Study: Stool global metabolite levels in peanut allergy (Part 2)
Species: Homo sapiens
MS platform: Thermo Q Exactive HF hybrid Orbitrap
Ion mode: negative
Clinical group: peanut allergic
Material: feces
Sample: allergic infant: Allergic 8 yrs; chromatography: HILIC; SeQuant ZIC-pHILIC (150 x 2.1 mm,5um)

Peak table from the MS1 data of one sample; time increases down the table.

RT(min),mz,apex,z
10.92,253.0829,5.3e5,1
10.92,213.0401,4.1e5,1
10.95,195.0506,6.1e6,1
10.97,99.0442,3.0e5,-
10.99,154.0615,2.0e6,1
10.99,163.0729,6.7e5,-
11.02,164.0472,2.2e6,1
11.02,189.0625,6.0e5,1
11.02,231.0510,5.1e5,1
11.09,121.0286,9.1e5,1
11.09,164.5491,3.1e5,-
11.11,165.0186,1.3e7,1
11.11,284.0269,1.3e6,1
11.15,175.0606,1.6e6,1
11.15,88.0243,3.3e5,-
11.17,231.0873,2.3e7,1
11.17,115.0391,3.9e5,-
11.22,88.0393,2.4e7,1
11.22,189.0763,1.3e6,1
11.22,114.0552,3.2e5,-
11.24,258.0619,9.2e5,1
11.24,179.0556,8.2e5,-
11.24,242.0516,4.5e5,-
11.24,369.1037,3.2e5,1
11.26,193.0349,1.7e6,1
11.26,257.0666,5.3e5,1
11.26,230.0669,4.6e5,-
11.26,263.1512,2.9e5,1
11.37,188.0560,2.8e7,1
11.37,145.0498,2.4e6,1
11.37,161.0448,2.0e6,1
11.40,210.0405,6.8e5,1
11.40,173.0451,5.6e5,1
11.44,130.0865,7.1e5,-
11.46,180.0297,7.2e5,1
11.48,100.9846,8.3e5,-
11.51,145.0612,3.9e5,-
11.53,187.1084,3.5e5,1
11.58,232.0905,7.9e5,1
11.60,215.0558,2.0e6,1
11.60,146.0124,3.4e5,-
11.63,177.0398,4.9e6,1
11.65,94.9795,7.1e6,-
11.68,173.0561,5.9e6,1
11.68,240.0512,2.9e6,-
11.68,247.0456,5.1e5,1
11.68,78.9579,4.5e5,-
11.70,110.9842,4.4e6,1
11.73,168.0272,1.9e6,1
11.75,146.0450,1.2e8,1
11.75,128.0344,2.3e6,1
11.75,152.0589,9.4e5,-
11.75,315.0810,9.1e5,1
11.75,258.0383,6.4e5,1
11.75,293.0990,3.3e5,-
11.78,102.0550,2.8e6,-
11.78,146.0124,6.5e5,1
11.78,246.0439,5.6e5,-
11.78,278.0880,3.1e5,1
11.80,146.0773,1.3e6,1
11.82,182.0454,4.2e5,1
11.85,174.0402,1.3e7,1
11.91,131.0341,1.6e6,-
11.93,187.0243,7.7e5,1
11.93,181.0137,3.3e5,-
11.95,116.0707,3.2e6,1
11.95,245.0665,5.3e5,1
12.01,132.0293,2.8e7,1
12.01,137.0398,1.4e6,-
12.01,265.0565,8.5e5,1
12.01,154.0116,4.5e5,-
12.01,234.0616,3.1e5,-
12.06,297.0978,4.4e5,1
12.06,132.0017,3.0e5,-
12.10,74.0236,1.8e6,1
12.10,161.0450,8.6e5,1
12.10,202.0353,3.2e5,1
12.10,163.0065,3.2e5,-
12.12,207.0507,1.6e6,1
12.12,191.0557,1.5e6,-
12.12,239.0672,3.6e5,1
12.14,173.0087,8.0e5,1
12.16,104.0343,3.0e6,1
12.16,188.9859,5.4e5,1
12.21,217.0827,8.1e5,1
12.21,144.9749,3.5e5,-
12.21,216.0509,3.2e5,1
12.25,253.0564,6.6e5,1
12.27,117.0409,3.3e5,-
12.29,147.0616,7.0e5,-
12.29,195.0406,4.1e5,1
12.31,174.0877,1.1e7,1
12.31,131.0817,1.4e6,1
12.34,116.9958,9.2e5,-
12.34,117.0416,6.8e5,-
12.39,103.0390,4.6e5,-
12.40,147.0290,1.6e8,1
12.40,117.0183,8.2e7,1
12.40,129.0183,8.3e6,1
12.40,73.0284,1.2e6,-
12.40,303.0528,5.4e5,1
12.43,169.0111,3.9e5,-
12.43,99.0077,3.7e5,-
12.45,295.0669,1.3e6,-
12.45,117.0411,8.6e5,1
12.45,146.0455,3.4e5,-
12.47,175.0241,3.3e5,-
12.49,146.9977,9.5e5,-
12.59,122.0237,3.9e6,1
12.61,166.0139,1.8e6,1
12.61,221.9718,7.4e5,-
12.65,177.0399,7.4e5,-
12.72,288.0726,9.8e5,1
12.72,275.1251,7.4e5,1
12.74,145.0134,2.0e7,1
12.74,101.0234,3.0e6,1
12.74,163.0242,9.7e5,1
12.77,232.0284,4.3e6,1
12.77,116.0167,5.1e5,-
12.89,179.0015,3.0e5,1
12.94,103.0026,5.3e6,1
13.02,148.9906,9.3e5,1
13.04,212.0197,4.0e5,1
13.09,175.0242,1.1e6,1
13.13,200.9859,4.5e5,1
13.20,133.0133,5.0e7,1
13.20,115.0026,1.8e6,1
13.24,132.9862,5.1e5,1
13.26,133.0413,4.8e5,-
13.34,165.0187,3.9e5,1
13.36,96.9685,2.6e6,-
13.36,193.0349,2.5e6,1
13.36,355.0885,8.5e5,1
13.53,179.0556,9.8e5,1
13.61,152.9856,7.3e5,1
13.61,182.9964,6.6e5,1
13.76,225.0514,8.2e5,1
13.82,225.0405,1.1e6,1
13.87,175.0355,3.7e6,1
13.87,132.0293,8.1e5,1
13.91,213.0072,1.3e6,1
13.98,93.0335,3.7e5,-
14.20,203.0558,2.7e6,1
14.33,205.0350,3.6e5,-
14.61,189.0400,4.6e5,1
14.63,219.0507,5.4e5,1
14.72,200.9649,1.2e6,1
14.72,110.9690,3.4e5,-
14.74,88.9870,2.4e7,1
14.78,89.0021,3.4e5,1
14.78,88.9721,3.2e5,-
14.97,96.9590,1.7e7,1
14.97,194.9270,9.6e6,-
14.97,196.9228,7.0e5,-
14.97,216.9091,5.1e5,-
14.99,118.9411,6.2e5,-
14.99,138.9700,3.1e5,-
15.03,318.9977,4.7e5,1
15.08,221.0299,4.9e5,1
15.12,189.0399,3.2e6,1
15.22,174.9819,4.8e5,1
15.26,175.0657,5.9e5,-
15.33,175.0242,6.7e7,1
15.33,157.0135,4.0e6,1
15.33,197.0062,4.0e5,1
15.35,191.0192,9.0e5,1
15.35,205.0349,2.9e5,1
15.39,174.9819,4.5e5,1
17.38,246.9414,1.2e6,1
17.59,131.0816,1.0e6,1
19.17,93.0335,3.8e5,-
19.23,146.9651,8.4e5,-
19.32,145.0973,1.0e7,1
20.33,173.1037,1.0e6,1
20.40,183.1121,5.0e5,-
24.73,90.9703,1.0e6,-
26.24,100.9845,9.0e6,1
26.24,144.9745,5.1e6,1
26.24,122.9665,2.7e6,1
26.24,188.9388,2.3e6,1
26.24,184.9674,1.7e6,-
26.24,162.9593,1.6e6,-
26.24,400.8678,4.5e5,1
26.24,294.9035,4.3e5,1
26.29,166.9566,3.3e6,1
26.29,228.9316,1.0e6,1
26.31,80.0107,5.0e5,-
27.12,94.9919,4.8e5,-
27.39,138.9407,8.2e5,-
27.42,182.9307,1.4e6,-
27.51,220.8869,1.7e6,1
27.56,119.0007,3.0e5,-
27.58,160.9850,3.0e5,-
27.62,160.9486,2.9e7,1
27.62,198.9048,1.2e7,1
27.62,260.9057,4.6e6,-
27.62,154.9146,4.2e6,1
27.62,298.8615,3.0e6,1
27.62,336.8175,2.8e6,1
27.62,216.9155,1.2e6,-
